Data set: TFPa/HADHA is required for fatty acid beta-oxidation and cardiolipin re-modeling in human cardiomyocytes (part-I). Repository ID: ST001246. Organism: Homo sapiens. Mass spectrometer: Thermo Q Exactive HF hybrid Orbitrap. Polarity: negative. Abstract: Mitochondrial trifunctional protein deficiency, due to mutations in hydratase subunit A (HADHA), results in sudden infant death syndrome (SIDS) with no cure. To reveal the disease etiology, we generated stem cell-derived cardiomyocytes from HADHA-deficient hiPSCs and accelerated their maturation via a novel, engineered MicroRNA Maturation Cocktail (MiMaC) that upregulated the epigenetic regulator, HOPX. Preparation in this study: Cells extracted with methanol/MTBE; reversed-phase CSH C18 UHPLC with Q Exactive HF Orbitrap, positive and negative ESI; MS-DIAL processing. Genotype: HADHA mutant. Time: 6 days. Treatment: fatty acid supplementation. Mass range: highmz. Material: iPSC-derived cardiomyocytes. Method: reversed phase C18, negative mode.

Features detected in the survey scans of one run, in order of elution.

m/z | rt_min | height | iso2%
1600.9514 | 8.27 | 9.2e4 | -
1635.9298 | 8.27 | 8.7e4 | -
1345.9172 | 8.27 | 7.5e4 | -
1535.9538 | 8.27 | 7.0e4 | -
1647.9579 | 8.27 | 6.3e4 | -
1611.8824 | 8.27 | 5.9e4 | -
1594.9409 | 8.27 | 5.8e4 | -
1615.9044 | 8.27 | 4.7e4 | -
1429.1197 | 8.27 | 4.6e4 | -
1717.9207 | 8.27 | 4.4e4 | -
1400.2337 | 8.27 | 4.1e4 | -
1398.2343 | 8.27 | 3.5e4 | -
1564.1254 | 8.27 | 3.2e4 | -
1722.9372 | 8.27 | 3.1e4 | -
1713.9357 | 8.27 | 3.0e4 | -
1586.9311 | 8.27 | 2.8e4 | -
1642.9241 | 8.27 | 2.8e4 | -
1651.9142 | 8.27 | 2.6e4 | -
1278.1022 | 8.27 | 2.6e4 | -
1431.1195 | 8.27 | 2.5e4 | -
1640.9267 | 8.28 | 6.7e4 | -
1638.9063 | 8.28 | 7.5e4 | -
1576.9147 | 8.28 | 5.9e4 | -
1657.9192 | 8.28 | 4.3e4 | -
1676.9356 | 8.28 | 4.3e4 | -
1603.9491 | 8.28 | 3.4e4 | -
1608.9403 | 8.28 | 2.9e4 | -
1220.1353 | 8.28 | 2.8e4 | -
1735.9463 | 8.28 | 2.5e4 | -
1455.9728 | 8.28 | 2.3e4 | -
1430.9522 | 8.28 | 1.8e4 | -
1496.4668 | 8.28 | 1.8e4 | -
1599.9499 | 8.28 | 9.8e4 | -
1500.1492 | 8.28 | 9.5e4 | -
1560.9637 | 8.28 | 7.8e4 | -
1655.9577 | 8.28 | 7.1e4 | -
1374.9416 | 8.28 | 6.0e4 | -
1663.9462 | 8.28 | 5.3e4 | -
1540.9533 | 8.28 | 5.2e4 | -
1430.1214 | 8.28 | 4.5e4 | -
1428.1196 | 8.28 | 3.7e4 | -
1683.9438 | 8.28 | 3.0e4 | -
1744.9299 | 8.28 | 2.9e4 | -
1596.8931 | 8.29 | 4.2e4 | -
1477.3557 | 8.29 | 2.9e4 | -
1506.1553 | 8.29 | 1.8e4 | -
1399.2323 | 8.30 | 4.4e4 | -
1624.9235 | 8.30 | 1.7e4 | -
1476.3533 | 8.30 | 7.1e4 | -
1542.9307 | 8.30 | 3.7e4 | -
1515.9069 | 8.30 | 3.4e4 | -
1628.9465 | 8.30 | 3.3e4 | -
1509.3812 | 8.30 | 2.6e4 | 56
1427.1195 | 8.30 | 2.4e4 | -
1583.3417 | 8.30 | 2.4e4 | -
1401.2338 | 8.30 | 2.3e4 | -
1696.8883 | 8.30 | 2.0e4 | -
1692.9084 | 8.30 | 1.9e4 | -
1375.9464 | 8.30 | 1.8e4 | -
1643.9298 | 8.30 | 1.8e4 | -
1247.2187 | 8.31 | 3.4e4 | -
1620.9424 | 8.31 | 2.9e4 | -
1525.9234 | 8.31 | 2.7e4 | -
1567.9188 | 8.31 | 1.9e4 | -
1545.9572 | 8.32 | 4.7e4 | -
1569.9165 | 8.33 | 3.0e4 | -
1610.9041 | 8.33 | 1.7e4 | -
1294.8687 | 8.34 | 5.3e4 | -
1585.9696 | 8.34 | 3.3e4 | -
1296.8757 | 8.34 | 2.3e4 | -
1547.9494 | 8.34 | 2.2e4 | -
1652.9186 | 8.34 | 1.7e4 | -
1268.8536 | 8.35 | 5.1e4 | -
1591.9750 | 8.35 | 2.1e4 | -
1687.9816 | 8.35 | 1.8e4 | -
1642.9197 | 8.35 | 2.0e4 | -
1477.8899 | 8.36 | 1.0e5 | -
1584.9541 | 8.36 | 7.2e4 | -
1607.9632 | 8.36 | 7.2e4 | -
1665.9355 | 8.36 | 3.8e4 | -
1626.9645 | 8.36 | 2.8e4 | -
1281.0998 | 8.36 | 2.4e4 | -
1675.9356 | 8.36 | 2.3e4 | -
1701.9541 | 8.36 | 1.8e4 | -
1735.9490 | 8.36 | 1.8e4 | -
1535.8443 | 8.36 | 1.7e4 | -
1504.0107 | 8.36 | 1.4e5 | -
1604.9895 | 8.36 | 1.2e5 | -
1441.9117 | 8.36 | 5.5e4 | -
1482.9235 | 8.36 | 4.9e4 | -
1480.8960 | 8.36 | 2.8e4 | -
1671.9666 | 8.36 | 2.7e4 | -
1711.1400 | 8.36 | 2.0e4 | -
1251.2157 | 8.36 | 1.8e4 | -
1719.9081 | 8.37 | 1.8e4 | -
1601.9287 | 8.37 | 3.0e4 | -
1270.8634 | 8.37 | 2.4e4 | -
1603.9858 | 8.38 | 1.1e5 | -
1606.9594 | 8.38 | 8.9e4 | -
1597.9625 | 8.38 | 7.2e4 | -
1479.8880 | 8.38 | 6.5e4 | -
1543.9425 | 8.38 | 6.2e4 | -
1679.9640 | 8.38 | 5.0e4 | -
1563.1234 | 8.38 | 4.4e4 | -
1295.8721 | 8.38 | 3.9e4 | -
1589.9651 | 8.38 | 3.6e4 | -
1666.9395 | 8.38 | 3.5e4 | -
1685.9665 | 8.38 | 3.4e4 | -
1505.0124 | 8.38 | 3.0e4 | -
1458.2021 | 8.38 | 2.9e4 | 101
1651.1749 | 8.38 | 2.8e4 | -
1621.0847 | 8.38 | 1.9e4 | -
1483.9613 | 8.38 | 8.5e4 | 70
1583.9419 | 8.38 | 7.5e4 | -
1559.9582 | 8.38 | 5.8e4 | -
1653.9545 | 8.38 | 5.6e4 | -
1660.9724 | 8.38 | 5.6e4 | -
1587.9112 | 8.38 | 5.2e4 | -
1562.8703 | 8.38 | 4.5e4 | -
1569.9232 | 8.38 | 3.9e4 | -
1591.8957 | 8.38 | 2.5e4 | -
1462.2024 | 8.38 | 2.4e4 | -
1566.9590 | 8.38 | 2.4e4 | -
1431.1172 | 8.38 | 2.2e4 | -
1480.9894 | 8.38 | 2.1e4 | -
1611.9535 | 8.38 | 6.1e4 | -
1560.1227 | 8.38 | 5.8e4 | -
1478.9935 | 8.38 | 5.8e4 | -
1488.9220 | 8.38 | 4.6e4 | -
1677.9384 | 8.38 | 4.2e4 | -
1474.2011 | 8.38 | 3.9e4 | -
1664.9303 | 8.38 | 3.8e4 | -
1646.9539 | 8.38 | 3.8e4 | -
1631.9300 | 8.38 | 3.4e4 | -
1693.9214 | 8.38 | 3.0e4 | -
1468.4494 | 8.38 | 3.0e4 | -
1717.9198 | 8.38 | 2.5e4 | -
1714.9338 | 8.38 | 2.4e4 | -
1598.9713 | 8.39 | 4.6e4 | -
1625.9280 | 8.39 | 3.4e4 | -
1694.9029 | 8.39 | 2.2e4 | -
1457.2019 | 8.39 | 3.0e4 | -
1691.9432 | 8.39 | 2.5e4 | -
1536.9384 | 8.39 | 2.4e4 | -
1329.3110 | 8.39 | 2.2e4 | -
1571.9568 | 8.40 | 1.0e5 | -
1277.1022 | 8.40 | 2.9e4 | -
1595.9377 | 8.40 | 1.1e5 | -
1443.4393 | 8.40 | 3.5e4 | -
1349.3582 | 8.40 | 9.5e4 | -
1612.9290 | 8.40 | 5.9e4 | -
1544.9330 | 8.40 | 4.9e4 | -
1588.8891 | 8.40 | 4.4e4 | -
1561.8690 | 8.40 | 4.1e4 | -
1327.3136 | 8.40 | 4.1e4 | -
1563.8585 | 8.40 | 3.7e4 | -
1547.8934 | 8.40 | 3.5e4 | -
1280.1028 | 8.40 | 3.4e4 | -
1430.9744 | 8.40 | 3.4e4 | -
1540.9119 | 8.40 | 3.3e4 | -
1560.9578 | 8.40 | 3.2e4 | -
1280.0005 | 8.40 | 2.6e4 | -
1609.9571 | 8.40 | 1.4e5 | -
1424.1735 | 8.40 | 1.3e5 | -
1423.7576 | 8.40 | 1.2e5 | -
1603.9418 | 8.40 | 1.2e5 | 55
1585.9021 | 8.40 | 6.1e4 | -
1425.7647 | 8.40 | 4.9e4 | -
1626.9244 | 8.40 | 4.3e4 | -
1486.9473 | 8.40 | 3.8e4 | -
1505.1510 | 8.40 | 3.6e4 | -
1461.2019 | 8.40 | 2.8e4 | -
1672.9315 | 8.41 | 3.3e4 | -
1444.4423 | 8.41 | 3.1e4 | -
1325.3131 | 8.41 | 2.7e4 | -
1617.9179 | 8.41 | 3.3e4 | -
1546.8808 | 8.41 | 3.1e4 | -
1424.2328 | 8.42 | 4.7e4 | -
1614.9131 | 8.42 | 3.7e4 | -
1579.9542 | 8.43 | 4.8e4 | -
1457.9551 | 8.43 | 4.1e4 | -
1607.9228 | 8.44 | 4.8e4 | -
1524.9044 | 8.44 | 8.1e4 | 65
1457.4549 | 8.44 | 8.1e4 | -
1575.9491 | 8.44 | 6.3e4 | -
1611.9267 | 8.44 | 5.3e4 | -
1632.9551 | 8.44 | 4.5e4 | -
1639.9441 | 8.44 | 4.2e4 | -
1652.9280 | 8.45 | 2.1e4 | -
1623.9518 | 8.45 | 2.6e4 | -
1597.9795 | 8.45 | 5.5e4 | -
1459.2041 | 8.46 | 4.2e4 | -
1532.9283 | 8.46 | 1.3e5 | -
1456.9481 | 8.46 | 8.6e4 | -
1511.9520 | 8.46 | 7.9e4 | -
1449.6450 | 8.46 | 7.2e4 | -
1523.8983 | 8.46 | 5.6e4 | -
1422.9592 | 8.47 | 1.3e5 | -
1456.4510 | 8.47 | 1.1e5 | -
1385.9481 | 8.47 | 9.4e4 | -
1615.9408 | 8.47 | 8.6e4 | -
1532.9716 | 8.48 | 1.3e5 | -
1471.4535 | 8.48 | 9.8e4 | -
1510.9520 | 8.48 | 3.6e4 | -
1488.0052 | 8.49 | 1.5e5 | -
1489.9324 | 8.49 | 1.4e5 | -
1499.1564 | 8.49 | 9.9e4 | -
1451.3203 | 8.49 | 1.3e5 | -
1465.2803 | 8.49 | 1.1e5 | -
1461.4701 | 8.49 | 9.4e4 | -
1505.1569 | 8.49 | 8.9e4 | -
1392.9023 | 8.49 | 7.7e4 | -
1407.9289 | 8.49 | 4.1e4 | -
1528.0267 | 8.49 | 4.0e4 | -
1472.4638 | 8.50 | 1.0e5 | -
1440.1895 | 8.50 | 1.5e5 | 85
1533.9704 | 8.50 | 1.4e5 | -
1631.9629 | 8.50 | 1.2e5 | -
1449.6455 | 8.50 | 1.2e5 | -
1443.1855 | 8.50 | 1.0e5 | -
1569.9371 | 8.50 | 1.0e5 | -
1597.9794 | 8.50 | 9.0e4 | -
1566.9336 | 8.50 | 8.6e4 | -
1278.1017 | 8.50 | 8.4e4 | -
1369.1497 | 8.51 | 7.2e4 | -
1435.9624 | 8.51 | 1.4e5 | -
1439.1887 | 8.51 | 1.2e5 | -
1478.4370 | 8.51 | 1.0e5 | -
1598.9953 | 8.52 | 9.2e4 | -
1570.9397 | 8.52 | 9.7e4 | -
1509.9435 | 8.52 | 3.0e4 | -
1616.9325 | 8.53 | 9.3e4 | -
1483.4605 | 8.53 | 5.0e4 | -
1559.1191 | 8.53 | 4.4e4 | -
1607.9162 | 8.53 | 6.4e4 | -
1524.9076 | 8.53 | 4.3e4 | -
1575.9518 | 8.54 | 1.1e5 | -
1611.9211 | 8.54 | 8.0e4 | 102
1436.9604 | 8.54 | 4.1e4 | -
1571.8932 | 8.55 | 3.6e4 | -
1703.9469 | 8.55 | 3.6e4 | -
1588.8865 | 8.55 | 3.5e4 | -
1659.9452 | 8.55 | 5.0e4 | -
1572.9024 | 8.56 | 6.1e4 | -
1525.9039 | 8.56 | 3.7e4 | -
1643.9391 | 8.56 | 3.5e4 | -
1458.2004 | 8.56 | 3.1e4 | -
1481.9742 | 8.56 | 4.9e4 | -
1606.9234 | 8.56 | 2.3e4 | -
1399.2362 | 8.57 | 2.4e4 | -
1371.9329 | 8.57 | 2.2e4 | -
1612.9293 | 8.57 | 4.7e4 | -
1644.9443 | 8.57 | 2.9e4 | -
1704.9532 | 8.57 | 2.4e4 | -
1537.9742 | 8.57 | 5.7e4 | -
1617.9238 | 8.57 | 4.7e4 | -
1419.9310 | 8.57 | 4.4e4 | -
1591.9285 | 8.57 | 3.8e4 | -
1562.1154 | 8.57 | 3.8e4 | -
1720.9445 | 8.57 | 3.7e4 | -
1696.9141 | 8.57 | 2.7e4 | -
1591.2064 | 8.57 | 2.4e4 | -
1513.9463 | 8.58 | 1.4e5 | 57
1647.9681 | 8.58 | 1.4e5 | 44
1431.9692 | 8.58 | 1.4e5 | 71
1655.9712 | 8.58 | 1.2e5 | 62
1637.9478 | 8.58 | 1.2e5 | 94
1601.9650 | 8.58 | 1.1e5 | -
1641.9374 | 8.58 | 1.0e5 | -
1577.9395 | 8.58 | 9.3e4 | -
1614.9039 | 8.58 | 8.7e4 | -
1679.9599 | 8.58 | 7.8e4 | -
1595.9477 | 8.58 | 7.3e4 | -
1478.2233 | 8.58 | 6.3e4 | -
1603.9680 | 8.58 | 6.2e4 | -
1625.0101 | 8.58 | 5.4e4 | -
1475.7137 | 8.58 | 5.4e4 | -
1660.9392 | 8.58 | 5.4e4 | -
1677.9554 | 8.58 | 5.2e4 | -
1665.9642 | 8.58 | 5.2e4 | -
1697.9191 | 8.58 | 5.0e4 | -
1505.1554 | 8.58 | 5.0e4 | -
1729.9759 | 8.58 | 5.0e4 | -
1444.1890 | 8.58 | 4.9e4 | -
1476.2786 | 8.58 | 4.7e4 | -
1560.1220 | 8.58 | 4.6e4 | -
1632.9310 | 8.58 | 4.3e4 | -
1495.4734 | 8.58 | 4.2e4 | -
1723.9452 | 8.58 | 4.2e4 | -
1222.9118 | 8.58 | 3.8e4 | -
1681.9494 | 8.58 | 3.7e4 | -
1683.9651 | 8.58 | 3.5e4 | -
1722.9207 | 8.58 | 3.5e4 | -
1651.1818 | 8.58 | 3.5e4 | -
1698.8993 | 8.58 | 3.4e4 | -
1588.9622 | 8.58 | 3.2e4 | -
1484.0010 | 8.58 | 3.1e4 | -
1460.2004 | 8.58 | 3.0e4 | -
1217.1328 | 8.58 | 2.7e4 | -
1685.9566 | 8.58 | 2.7e4 | -
1716.9431 | 8.58 | 3.3e4 | -
1653.1772 | 8.58 | 2.2e4 | -
1737.9623 | 8.59 | 2.8e4 | -
1568.9753 | 8.59 | 3.5e4 | -
1678.9543 | 8.59 | 3.3e4 | -
1724.9483 | 8.59 | 2.8e4 | -
1594.9451 | 8.59 | 1.8e4 | -
1687.9478 | 8.59 | 1.7e4 | -
1598.9129 | 8.60 | 4.6e4 | -
1483.0056 | 8.60 | 2.7e4 | -
1699.8895 | 8.60 | 2.4e4 | -
1730.9738 | 8.60 | 3.2e4 | -
1680.9491 | 8.60 | 2.4e4 | -
1654.9233 | 8.60 | 1.9e4 | -
1738.9725 | 8.60 | 1.7e4 | -
1567.9729 | 8.61 | 1.1e5 | -
1602.9707 | 8.61 | 1.1e5 | -
1615.8960 | 8.61 | 9.2e4 | -
1640.9244 | 8.61 | 9.2e4 | -
1642.9378 | 8.61 | 8.9e4 | -
1664.9694 | 8.61 | 8.4e4 | -
1663.9973 | 8.61 | 7.2e4 | -
1613.8966 | 8.61 | 6.3e4 | -
1624.0000 | 8.61 | 5.7e4 | -
1604.9589 | 8.61 | 4.9e4 | -
1348.9351 | 8.61 | 4.4e4 | -
1379.9904 | 8.61 | 4.3e4 | -
1658.9581 | 8.61 | 4.2e4 | -
1631.9326 | 8.61 | 4.1e4 | -
1549.9242 | 8.61 | 3.9e4 | -
1591.9499 | 8.61 | 3.8e4 | -
1599.9073 | 8.61 | 3.8e4 | -
1563.9758 | 8.61 | 3.5e4 | -
1684.9709 | 8.61 | 3.5e4 | -
1517.9242 | 8.61 | 3.3e4 | -
1724.9299 | 8.61 | 3.3e4 | -
1477.8263 | 8.61 | 3.3e4 | -
1476.7183 | 8.61 | 3.2e4 | -
1597.9162 | 8.61 | 3.2e4 | -
1498.2004 | 8.61 | 2.7e4 | -
1721.9370 | 8.61 | 2.6e4 | -
1496.4757 | 8.61 | 2.6e4 | -
1743.9859 | 8.61 | 2.5e4 | -
1707.9317 | 8.61 | 2.5e4 | -
1717.9538 | 8.61 | 2.4e4 | -
1686.9478 | 8.61 | 2.4e4 | -
1714.9347 | 8.61 | 2.3e4 | -
1587.9576 | 8.61 | 2.3e4 | -
1244.8563 | 8.61 | 2.2e4 | -
1528.9452 | 8.61 | 2.2e4 | -
1546.9627 | 8.61 | 2.1e4 | -
1709.9339 | 8.61 | 2.1e4 | -
1740.9383 | 8.61 | 2.1e4 | -
1372.9304 | 8.61 | 2.0e4 | -
1619.9418 | 8.61 | 1.9e4 | -
1279.9951 | 8.61 | 1.8e4 | -
1461.1957 | 8.61 | 1.8e4 | -
1704.9446 | 8.61 | 1.8e4 | -
1552.0269 | 8.61 | 1.8e4 | -
1742.9283 | 8.61 | 1.8e4 | -
1281.1019 | 8.61 | 1.8e4 | -
1700.9195 | 8.61 | 1.7e4 | -
1682.9263 | 8.61 | 1.7e4 | -
1381.9561 | 8.61 | 1.7e4 | -
1592.2101 | 8.61 | 1.7e4 | -
1763.9406 | 8.61 | 1.7e4 | -
1543.9600 | 8.61 | 3.2e4 | 50
1223.9136 | 8.61 | 2.1e4 | -
1268.8527 | 8.62 | 3.3e4 | -
1347.9326 | 8.62 | 4.6e4 | -
1295.8728 | 8.62 | 3.0e4 | -
1744.9908 | 8.62 | 2.1e4 | -
1590.2036 | 8.62 | 1.8e4 | -
1653.1768 | 8.62 | 1.9e4 | -
1564.9582 | 8.62 | 1.9e4 | -
1541.3498 | 8.64 | 4.3e4 | -
1659.3637 | 8.64 | 3.8e4 | -
1623.9936 | 8.64 | 2.6e4 | -
1548.9756 | 8.64 | 3.5e4 | -
1662.3595 | 8.64 | 1.8e4 | -
1518.9267 | 8.65 | 2.5e4 | -
1657.3625 | 8.65 | 1.7e4 | -
1540.3513 | 8.66 | 8.0e4 | -
1567.3700 | 8.66 | 6.0e4 | 23
1658.3611 | 8.66 | 3.3e4 | -
1660.3635 | 8.66 | 3.3e4 | -
1551.3813 | 8.66 | 1.7e4 | -
1690.9770 | 8.67 | 2.2e4 | -
1429.9574 | 8.67 | 2.0e4 | -
1466.0053 | 8.67 | 1.2e5 | -
1485.9785 | 8.67 | 9.5e4 | -
1545.9765 | 8.67 | 6.4e4 | -
1407.9724 | 8.67 | 6.0e4 | -
1487.9929 | 8.67 | 4.8e4 | -
1587.9937 | 8.67 | 4.1e4 | -
1610.9800 | 8.67 | 4.0e4 | -
1668.9471 | 8.67 | 3.2e4 | -
1396.9338 | 8.67 | 6.5e4 | -
1688.0051 | 8.67 | 4.7e4 | -
1628.9870 | 8.67 | 2.8e4 | -
